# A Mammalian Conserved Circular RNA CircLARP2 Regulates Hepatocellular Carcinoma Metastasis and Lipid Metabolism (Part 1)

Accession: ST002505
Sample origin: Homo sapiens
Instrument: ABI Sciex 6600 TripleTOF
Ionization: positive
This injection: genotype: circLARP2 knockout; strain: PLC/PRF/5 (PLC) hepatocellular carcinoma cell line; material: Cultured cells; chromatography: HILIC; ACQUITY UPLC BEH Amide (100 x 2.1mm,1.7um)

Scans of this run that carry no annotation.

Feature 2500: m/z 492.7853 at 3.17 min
60.078 6
80.947 6
86.101 12
104.106 100
136.066 12
184.074 82
309.269 6
464.292 6
464.326 6
474.271 18
474.298 12
482.307 6
482.326 6
482.375 18

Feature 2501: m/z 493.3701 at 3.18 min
86.092 14
104.106 28
104.116 14
105.109 28
136.064 14
184.072 100
185.073 14
185.084 14
283.115 14
475.284 14
475.300 14

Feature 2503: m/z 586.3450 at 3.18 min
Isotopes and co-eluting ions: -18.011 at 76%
104.109 67
184.067 50
184.078 33
184.089 17
362.084 33
371.222 17
525.181 33
568.308 17
568.332 50
568.365 17
586.341 100

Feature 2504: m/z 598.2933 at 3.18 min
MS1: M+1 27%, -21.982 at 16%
104.103 9
200.093 9
266.095 9
288.045 17
308.768 9
314.286 9
344.059 17
344.096 9
362.090 79
598.297 100

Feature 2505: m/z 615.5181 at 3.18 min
79.050 50
81.066 50
191.176 100
251.092 50
265.245 50
339.303 50
341.315 100
415.249 50
416.241 100
598.284 50

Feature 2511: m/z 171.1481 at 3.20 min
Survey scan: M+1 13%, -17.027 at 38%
83.059 100
110.070 100
111.066 100
135.056 100
135.066 100

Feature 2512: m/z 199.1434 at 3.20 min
55.054 100
80.944 100
82.030 100
83.082 100
84.082 100
111.047 100
111.059 100
111.082 100
141.091 100
153.099 100
155.120 100

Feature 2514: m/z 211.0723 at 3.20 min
57.065 100
84.044 100
94.063 100
141.063 100
169.070 100
193.056 100

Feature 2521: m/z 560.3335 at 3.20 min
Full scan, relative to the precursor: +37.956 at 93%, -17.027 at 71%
86.095 33
104.103 100
104.113 33
184.063 67
184.074 100
326.726 33
463.187 33
542.312 67

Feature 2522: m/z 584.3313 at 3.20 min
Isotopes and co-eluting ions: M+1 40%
104.101 50
156.076 25
184.068 100
526.263 25
526.289 50
549.186 25
566.293 25
566.320 75
566.343 50
584.335 100

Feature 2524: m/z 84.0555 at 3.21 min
42.033 50
56.053 100
57.045 100
84.052 50

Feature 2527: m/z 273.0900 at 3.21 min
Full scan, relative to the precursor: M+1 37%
163.053 100
173.073 100
244.092 100

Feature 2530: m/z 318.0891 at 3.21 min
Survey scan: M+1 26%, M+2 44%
116.017 100
130.056 100
152.057 50
162.018 50
166.065 50
215.056 100
255.154 50
318.089 50

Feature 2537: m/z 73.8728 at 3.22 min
40.008 32
40.020 7
41.042 7
42.009 7
42.026 7
44.052 57
46.066 100
52.007 18
53.015 32
54.013 7

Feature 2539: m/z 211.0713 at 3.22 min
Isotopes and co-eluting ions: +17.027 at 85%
43.054 50
86.057 100
123.064 50
169.067 50

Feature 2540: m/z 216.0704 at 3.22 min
57.046 5
84.053 100

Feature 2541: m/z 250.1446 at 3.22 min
84.057 100
120.074 100

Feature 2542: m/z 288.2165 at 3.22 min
85.026 100

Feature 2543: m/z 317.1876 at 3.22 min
82.939 100
162.020 100
196.163 100
254.146 100

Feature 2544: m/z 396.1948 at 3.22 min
74.093 100
74.108 67

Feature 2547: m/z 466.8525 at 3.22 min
184.061 100
184.074 50
184.084 50
334.033 50

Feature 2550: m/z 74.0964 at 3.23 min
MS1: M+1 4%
40.007 10
44.051 29
46.067 91
52.008 10
53.017 29
74.098 100

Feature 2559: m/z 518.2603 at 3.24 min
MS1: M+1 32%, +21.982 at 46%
262.258 100
264.265 100
457.243 100
475.196 100
518.255 100

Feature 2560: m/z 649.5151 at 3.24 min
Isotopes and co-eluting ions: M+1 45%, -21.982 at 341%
91.050 50
93.065 50
145.100 100
177.168 50
201.150 50
237.156 50
265.241 50
265.266 100

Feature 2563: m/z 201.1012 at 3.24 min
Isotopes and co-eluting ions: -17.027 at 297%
115.055 100

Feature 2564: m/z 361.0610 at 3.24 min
67.051 100
116.054 100

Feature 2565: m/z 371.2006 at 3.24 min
73.046 33
74.094 67
80.949 33
111.048 33
129.053 67
136.066 33
152.047 67
152.062 100
166.062 67
266.999 33
289.093 33

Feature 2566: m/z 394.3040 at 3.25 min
89.057 33
110.070 33
136.059 33
179.036 33
204.961 33
218.977 33
303.279 67
348.303 100

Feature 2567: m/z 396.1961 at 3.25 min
74.097 100

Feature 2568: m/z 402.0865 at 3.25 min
69.032 50
84.051 50
84.059 50
224.211 50
265.163 100

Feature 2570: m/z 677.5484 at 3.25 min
677.552 100

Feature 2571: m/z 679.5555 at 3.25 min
661.499 100
677.508 100

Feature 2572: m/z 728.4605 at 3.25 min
728.305 15
728.449 60
728.476 100

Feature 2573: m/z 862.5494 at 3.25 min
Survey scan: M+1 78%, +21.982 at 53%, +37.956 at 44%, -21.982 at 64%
602.519 25
677.537 100
844.613 25

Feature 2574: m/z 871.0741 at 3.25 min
523.566 33
550.033 33
550.056 33
550.089 67
551.019 33
551.042 100
551.098 33
552.059 100
552.072 33
553.030 33
553.066 33
576.586 67
577.565 67
578.541 33
578.568 33
578.609 33
604.041 67
604.065 33
605.046 33
605.071 33
606.056 33

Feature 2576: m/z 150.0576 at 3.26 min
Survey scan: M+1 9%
94.063 100

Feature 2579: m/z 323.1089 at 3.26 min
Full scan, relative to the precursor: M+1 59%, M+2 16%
56.050 81
58.032 8
61.009 38
98.062 15
102.049 8
104.054 100
133.036 38
146.060 23
150.057 30
160.044 15
166.067 8
170.060 8
188.036 8
275.106 8

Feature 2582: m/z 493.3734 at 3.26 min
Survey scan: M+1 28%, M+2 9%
86.096 5
184.070 100
493.378 5

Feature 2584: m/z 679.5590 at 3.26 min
184.063 50
313.273 50
339.288 50
555.047 50
599.460 50
599.511 100

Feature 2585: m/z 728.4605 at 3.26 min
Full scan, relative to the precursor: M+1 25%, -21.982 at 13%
679.503 20
728.461 100

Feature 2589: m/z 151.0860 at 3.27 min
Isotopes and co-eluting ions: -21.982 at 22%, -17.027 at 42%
77.039 50
79.058 50
107.042 100

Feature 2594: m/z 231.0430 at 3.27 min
43.019 42
57.986 14
61.011 14
86.006 100
113.998 14
116.014 42
117.057 14
126.083 14
128.012 42
128.044 14
132.007 14
132.083 14
134.057 14
137.069 14
143.025 42
155.976 14
155.993 28
157.076 14
159.082 14
185.023 14

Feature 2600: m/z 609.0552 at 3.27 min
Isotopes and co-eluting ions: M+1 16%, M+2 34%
177.043 100
184.074 50
340.041 50

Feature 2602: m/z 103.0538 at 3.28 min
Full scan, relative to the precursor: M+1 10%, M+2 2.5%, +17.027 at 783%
44.047 100

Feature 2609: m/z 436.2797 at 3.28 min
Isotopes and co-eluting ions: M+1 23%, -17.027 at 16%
44.048 100
264.264 33
282.286 33
418.238 33

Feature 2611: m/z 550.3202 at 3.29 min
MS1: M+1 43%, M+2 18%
88.060 40
120.079 40
161.116 20
177.054 40
184.061 20
184.074 20
274.218 20
277.111 20
313.275 40
313.293 40
389.054 20
421.264 20
442.058 20
444.037 40
444.076 20
446.053 40
532.302 40
550.320 100

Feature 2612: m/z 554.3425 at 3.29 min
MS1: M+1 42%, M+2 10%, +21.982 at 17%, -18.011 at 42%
71.036 25
88.043 25
104.106 100
105.086 25
177.031 25
179.032 25
179.049 25
181.025 25
181.036 25
184.057 50
184.070 75
196.061 25
285.043 25
287.030 25
294.106 25
338.028 25
338.049 75
339.039 25
340.044 50
342.045 25
391.049 25
520.326 50

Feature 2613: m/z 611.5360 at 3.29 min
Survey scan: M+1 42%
57.073 67
69.070 100
81.066 67
83.084 100
85.100 33
95.078 33
95.088 33
97.100 67
111.109 67
111.119 33
119.083 33
123.116 67
125.124 33
135.112 33
153.118 33
175.146 33
203.174 33
251.230 33
269.231 33
325.277 67
325.295 67
355.073 67

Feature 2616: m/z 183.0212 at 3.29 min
44.047 25
62.010 50
74.095 25
80.978 25
98.983 100
111.983 25
123.984 25
137.063 25
153.988 50

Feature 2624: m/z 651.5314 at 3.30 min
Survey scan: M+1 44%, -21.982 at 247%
57.070 1
67.054 3
69.071 1
71.083 2
79.055 1
81.068 2
83.086 1
91.058 1
93.065 2
95.084 2
97.102 2
105.076 1
109.096 2
111.115 1
117.072 1
119.083 2
121.103 1
123.117 1
267.254 2
341.312 2
649.507 2
651.525 100

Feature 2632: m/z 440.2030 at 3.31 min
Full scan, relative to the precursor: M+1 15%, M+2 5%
44.049 11
86.095 7
104.109 31
184.076 100

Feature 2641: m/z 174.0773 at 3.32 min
72.080 3
84.057 3
86.007 3
86.095 10
93.042 6
93.068 3
103.034 6
105.040 3
106.040 3
120.057 6
130.038 6
130.049 3
130.059 3
132.055 6
133.048 6
147.075 6
156.072 3
157.041 3
157.055 3
159.055 6
172.062 3
174.075 100

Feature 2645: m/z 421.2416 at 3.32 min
83.078 33
84.082 33
88.065 33
95.082 33
98.986 33
109.098 33
120.077 100
129.102 100
144.098 100
155.007 67
155.015 33
161.115 33
161.126 67
179.028 33
276.169 33
308.190 100
308.202 67
421.243 67

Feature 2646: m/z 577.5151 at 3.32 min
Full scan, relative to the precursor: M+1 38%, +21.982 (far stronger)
55.054 3
57.069 3
67.053 3
69.067 6
71.087 6
81.072 8
83.085 6
85.096 3
95.082 8
95.089 6
97.098 3
97.104 3
109.101 8
111.110 3
121.102 6
123.114 3
135.117 6
165.159 3
239.249 6
247.246 6
265.245 8
577.507 100

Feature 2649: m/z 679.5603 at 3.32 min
133.089 33
184.078 33
265.245 33
341.278 33
511.237 33
643.533 67
643.557 100
643.582 67
661.472 67
661.494 100
677.393 67
677.434 67

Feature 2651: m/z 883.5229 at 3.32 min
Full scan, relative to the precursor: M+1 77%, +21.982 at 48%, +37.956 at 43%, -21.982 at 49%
283.016 8
283.025 8
283.205 3
575.486 3
575.506 3
601.273 3
601.501 3
601.542 3
606.564 5
623.465 10
623.507 19
623.539 5
625.526 3
760.573 5
760.601 3
760.632 3
883.532 100

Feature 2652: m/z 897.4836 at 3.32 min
283.013 3
298.969 3
298.989 9
299.013 6
599.514 3
615.515 3
637.437 6
637.465 6
637.487 6
883.465 3
883.511 6
883.549 3
894.674 3
897.475 100

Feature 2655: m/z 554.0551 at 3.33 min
71.036 100
105.086 33
177.035 67
177.052 33
179.036 33
181.034 33
184.066 67
230.053 33
285.043 33
286.047 33
338.038 33
338.056 67
340.044 67
340.059 67
342.031 33
395.038 33
446.032 33
448.040 33
448.067 67
450.038 67
450.059 67
501.054 67

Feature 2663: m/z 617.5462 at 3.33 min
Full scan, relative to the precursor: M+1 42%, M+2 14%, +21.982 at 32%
71.082 16
83.083 16
95.088 62
97.096 16
109.102 62
121.092 16
121.100 16
135.113 16
149.141 16
153.161 16
161.126 16
163.152 16
259.244 16
263.212 16
265.247 31
265.257 16
267.251 16
279.258 16
279.272 16
341.283 31
341.302 100
395.303 31

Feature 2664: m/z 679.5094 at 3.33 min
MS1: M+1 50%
95.084 1
105.073 1
184.080 2
319.243 1
617.511 2
617.549 3
661.451 2
661.498 5
677.375 2
677.419 2
679.516 100

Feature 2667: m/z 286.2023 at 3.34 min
85.029 100
143.034 33

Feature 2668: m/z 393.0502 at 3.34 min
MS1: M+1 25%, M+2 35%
52.084 100
88.064 100
177.044 100
194.069 100

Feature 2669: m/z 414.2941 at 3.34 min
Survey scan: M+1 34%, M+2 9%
84.039 50
101.066 25
130.046 50
136.057 25
147.082 100
187.066 25
240.219 25
249.125 25
